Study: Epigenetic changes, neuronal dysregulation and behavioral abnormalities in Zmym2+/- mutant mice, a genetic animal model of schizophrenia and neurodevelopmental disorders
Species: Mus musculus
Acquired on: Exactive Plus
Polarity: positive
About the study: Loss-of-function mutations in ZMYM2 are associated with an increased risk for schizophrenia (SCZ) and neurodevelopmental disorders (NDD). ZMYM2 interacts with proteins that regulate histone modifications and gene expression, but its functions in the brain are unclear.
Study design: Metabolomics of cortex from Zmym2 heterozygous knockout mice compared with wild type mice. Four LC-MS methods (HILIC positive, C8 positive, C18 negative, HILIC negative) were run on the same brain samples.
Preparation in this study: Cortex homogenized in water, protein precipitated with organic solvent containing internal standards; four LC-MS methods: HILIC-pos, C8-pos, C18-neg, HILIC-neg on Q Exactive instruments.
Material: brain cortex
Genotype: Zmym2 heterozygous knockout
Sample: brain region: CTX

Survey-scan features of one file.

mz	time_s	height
390.087	248	7.3e4
298.347	248	3.2e5
315.196	248	2.0e5
293.174	248	1.5e5
374.327	248	1.4e5
300.290	248	1.8e5
244.227	248	1.7e5
241.264	248	1.6e5
380.277	248	1.3e5
266.209	248	8.7e4
340.285	248	8.3e4
251.201	249	1.9e5
249.185	249	4.2e5
269.248	249	6.8e5
259.191	249	2.5e5
351.251	249	1.6e5
369.262	249	1.4e5
352.321	249	1.2e5
318.300	249	2.5e5
354.262	249	8.7e4
222.182	250	9.7e4
315.156	250	8.0e4
398.288	250	8.6e4
226.217	250	2.4e5
508.385	250	4.2e5
525.412	250	1.9e5
442.314	250	7.4e4
481.385	251	1.8e5
552.411	251	1.4e5
271.227	251	2.8e5
360.347	251	2.1e5
316.306	251	1.6e5
225.221	251	1.5e5
316.296	251	7.1e4
569.438	251	1.1e5
267.172	251	5.2e5
293.209	251	4.4e5
253.216	251	3.0e5
235.205	251	1.1e5
316.195	252	3.0e5
343.132	252	2.0e5
321.149	252	1.9e5
280.264	252	1.6e5
284.295	252	1.3e5
329.316	252	1.3e5
355.109	252	1.2e5
537.334	252	7.2e4
339.252	252	1.2e5
428.110	252	8.0e4
273.185	253	3.7e5
361.222	253	2.2e5
383.204	253	1.9e5
372.347	253	1.1e5
317.158	253	8.7e4
360.274	254	8.8e4
372.311	254	5.0e5
366.285	254	1.1e5
448.327	254	9.2e4
236.059	254	7.5e4
267.196	254	5.8e5
371.241	254	2.8e5
329.170	254	1.9e5
404.301	254	1.3e5
302.233	254	1.2e5
307.188	255	5.6e5
298.274	255	1.0e5
436.130	255	8.4e4
286.209	255	3.9e5
414.148	255	1.0e5
318.301	255	1.4e5
268.199	255	1.1e5
340.216	256	8.5e4
295.188	256	1.5e5
510.287	257	4.5e5
275.222	257	4.1e5
457.304	257	1.9e5
358.332	257	9.3e4
275.237	257	4.1e5
316.285	257	1.7e5
313.178	257	1.7e5
311.258	257	1.7e5
421.233	257	7.1e4
252.160	257	1.6e5
377.266	257	1.5e5
237.149	257	1.5e5
315.193	257	1.1e5
255.279	258	5.1e5
293.175	258	3.7e5
315.157	258	2.1e5
535.354	258	9.0e4
403.210	258	1.7e5
247.227	259	3.1e5
367.246	259	2.1e5
314.305	259	1.6e5
355.215	259	8.6e4
292.285	259	8.5e4
291.253	259	3.3e5
237.221	259	1.4e5
279.280	259	1.4e5
275.258	259	1.2e5
308.280	259	2.1e5
335.279	259	7.9e4
372.347	260	1.7e5
396.332	260	1.5e5
312.253	260	1.5e5
484.385	260	1.4e5
315.173	260	1.3e5
352.306	260	1.2e5
572.437	260	1.1e5
321.241	260	9.1e4
236.084	260	8.1e4
354.337	261	2.7e5
440.359	261	1.5e5
528.411	261	1.5e5
524.556	261	9.5e4
258.243	261	9.5e4
616.463	261	9.3e4
329.211	261	8.9e4
387.321	261	7.9e4
427.303	261	1.6e5
349.235	261	7.2e4
391.106	261	7.8e4
393.309	261	6.1e5
416.268	261	2.5e5
352.319	261	2.1e5
341.269	261	1.7e5
268.264	261	1.4e5
301.216	261	1.1e5
319.285	261	1.1e5
443.205	261	1.0e5
400.168	261	9.3e4
234.950	261	7.7e4
299.258	262	2.8e5
336.311	262	1.9e5
512.395	262	8.5e4
239.237	262	8.1e4
333.346	262	2.6e5
394.312	262	1.5e5
267.232	262	1.2e5
356.289	262	1.1e5
520.421	262	8.9e4
287.222	262	5.6e5
342.337	262	3.5e5
318.264	262	2.3e5
532.385	262	2.0e5
307.224	262	1.4e5
323.258	262	1.3e5
527.103	262	9.4e4
373.295	263	2.0e5
404.338	263	1.6e5
411.251	263	7.8e4
309.204	263	2.5e5
442.125	263	2.1e5
363.311	263	9.3e4
370.332	263	7.1e4
335.165	263	5.1e5
357.147	263	5.0e5
460.294	263	3.7e5
380.337	263	2.1e5
279.231	264	1.4e5
356.279	264	1.1e5
269.138	264	7.6e4
461.286	264	7.2e5
355.284	264	5.0e5
504.320	264	3.9e5
390.322	264	2.7e5
273.097	264	2.5e5
488.359	264	1.9e5
827.440	264	1.5e5
262.217	264	1.4e5
620.437	264	1.3e5
259.154	264	1.3e5
432.369	264	8.9e4
361.222	265	6.9e5
441.189	265	4.2e5
424.364	265	3.1e5
576.411	265	1.6e5
476.395	265	1.3e5
476.322	265	9.0e4
533.388	265	7.5e4
458.348	265	1.6e5
400.306	265	1.6e5
468.309	265	1.4e5
324.288	265	5.5e5
502.374	265	2.3e5
590.427	265	2.3e5
444.332	265	2.1e5
634.453	265	1.7e5
547.404	265	1.1e5
688.537	265	9.2e4
398.327	265	7.4e4
548.347	265	1.8e5
363.220	265	1.6e5
386.327	265	1.4e5
678.479	265	1.1e5
297.083	266	4.6e5
468.390	266	3.0e5
396.242	266	2.0e5
546.401	266	3.0e5
512.416	266	1.7e5
394.259	266	1.6e5
592.373	266	1.2e5
303.232	266	1.1e5
281.051	266	1.0e5
299.080	266	8.0e4
664.463	266	8.0e4
377.233	266	9.9e4
298.082	266	8.1e4
323.220	266	7.6e4
302.269	267	2.1e5
314.269	267	1.3e5
556.443	267	1.2e5
399.215	267	1.0e5
326.378	267	2.4e5
558.307	267	1.0e5
256.300	267	7.3e4
236.083	267	7.1e4
680.459	268	8.7e4
324.251	268	2.1e5
636.399	268	7.5e4
338.267	268	1.6e5
401.230	268	1.0e5
316.285	269	1.8e5
514.281	269	3.5e5
242.284	269	1.2e5
311.220	269	1.0e5
455.385	269	9.2e4
519.236	269	7.7e4
325.274	269	2.0e5
321.204	269	1.9e5
442.353	269	1.4e5
381.300	269	1.1e5
383.141	269	1.1e5
300.225	270	1.5e5
402.358	270	4.7e5
339.158	270	1.8e5
281.211	270	1.2e5
330.264	270	7.7e4
424.136	270	7.1e4
269.295	270	1.0e5
428.301	270	7.3e4
357.300	270	1.4e5
413.266	271	1.7e5
361.274	271	1.2e5
223.064	271	5.6e5
411.094	271	2.3e5
299.079	271	1.4e5
307.225	271	1.0e5
621.304	271	1.0e5
371.102	271	4.4e5
285.243	271	3.6e5
420.155	271	2.9e5
298.082	271	2.1e5
281.051	271	1.5e5
299.062	271	9.2e4
570.284	272	6.9e5
342.301	272	2.5e5
328.321	272	7.1e5
592.266	272	9.6e4
329.172	272	9.2e4
307.191	272	2.3e5
273.262	273	1.2e5
261.243	273	1.6e5
236.084	273	7.6e4
305.269	273	1.7e5
322.295	273	1.3e5
366.322	274	1.1e5
272.259	274	6.3e5
542.427	274	8.1e4
360.311	274	3.9e5
294.241	274	3.9e5
448.343	274	2.9e5
454.374	274	1.4e5
410.348	274	1.4e5
341.269	274	1.2e5
498.400	274	1.1e5
363.252	274	9.9e4
349.295	274	7.6e4
494.325	275	3.4e5
536.416	275	9.9e4
491.184	275	9.0e4
378.322	275	7.6e4
287.198	275	7.2e4
448.364	275	6.7e5
470.254	275	5.2e5
238.067	275	5.1e5
475.210	275	3.6e5
510.400	275	1.0e5
484.270	275	9.2e4
254.248	275	9.2e4
299.258	275	5.6e5
492.390	275	3.0e5
355.285	275	2.0e5
422.348	275	1.6e5
473.288	275	9.1e4
250.214	275	8.3e4
281.248	276	3.2e5
253.253	276	1.1e5
360.363	276	2.8e5
466.374	276	1.7e5
263.237	276	1.2e5
321.240	276	5.4e5
480.335	276	3.2e5
524.361	276	1.1e5
252.046	276	3.2e5
898.611	276	1.9e5
337.274	276	1.4e5
502.850	276	1.1e5
502.350	276	1.0e5
377.267	276	8.7e4
315.253	276	8.7e4
942.637	276	8.6e4
372.166	276	8.2e4
228.232	277	6.2e5
340.285	277	5.6e5
436.309	277	4.9e5
854.584	277	4.7e5
458.322	277	4.3e5
811.561	277	4.3e5
414.798	277	2.6e5
456.141	277	1.4e5
376.254	277	1.3e5
394.329	277	9.5e4
474.310	277	8.5e4
371.163	277	3.7e5
411.322	277	3.0e5
481.338	277	7.9e4
384.311	277	6.7e5
353.269	277	6.2e5
349.181	277	3.5e5
436.811	277	2.4e5
529.374	277	1.2e5
239.071	277	7.8e4
330.300	278	4.0e5
486.352	278	1.1e5
551.356	278	8.8e4
272.158	278	7.0e4
428.337	278	6.2e5
375.251	278	5.9e5
419.277	278	5.7e5
463.303	278	3.6e5
455.349	278	1.6e5
354.337	278	1.4e5
392.784	278	1.2e5
269.138	278	2.6e5
228.131	278	1.3e5
451.149	278	9.9e4
472.364	278	4.7e5
271.154	278	3.4e5
485.347	278	2.9e5
438.380	278	7.5e4
365.194	279	7.1e5
352.282	279	2.6e5
374.254	279	2.4e5
507.330	279	2.4e5
518.336	279	9.8e4
578.277	279	7.8e4
315.180	279	7.5e4
377.236	279	4.5e5
398.363	279	2.1e5
399.218	279	1.2e5
516.390	279	1.2e5
381.168	279	7.5e4
245.132	280	9.3e4
520.341	280	1.3e5
405.264	280	1.1e5
302.938	280	9.0e4
386.363	280	7.5e4
482.325	280	7.1e4
590.322	281	1.7e5
422.290	281	1.3e5
414.297	281	1.3e5
415.213	281	2.2e5
394.215	281	1.8e5
570.257	281	2.2e5
410.258	281	2.1e5
385.154	281	1.8e5
363.172	281	1.8e5
394.317	281	9.0e4
548.275	281	4.0e5
566.322	281	3.2e5
337.235	281	1.3e5
399.272	281	1.2e5
270.279	281	1.2e5
421.225	281	1.1e5
343.285	281	1.0e5
329.269	281	8.9e4
332.279	281	7.5e4
655.235	282	7.5e4
311.295	282	3.2e5
524.275	282	1.7e5
358.332	282	1.7e5
316.285	283	4.7e5
339.290	283	1.6e5
309.240	283	1.6e5
546.258	283	1.3e5
331.261	283	1.7e5
269.248	284	2.7e5
273.258	284	1.6e5
314.269	284	9.6e4
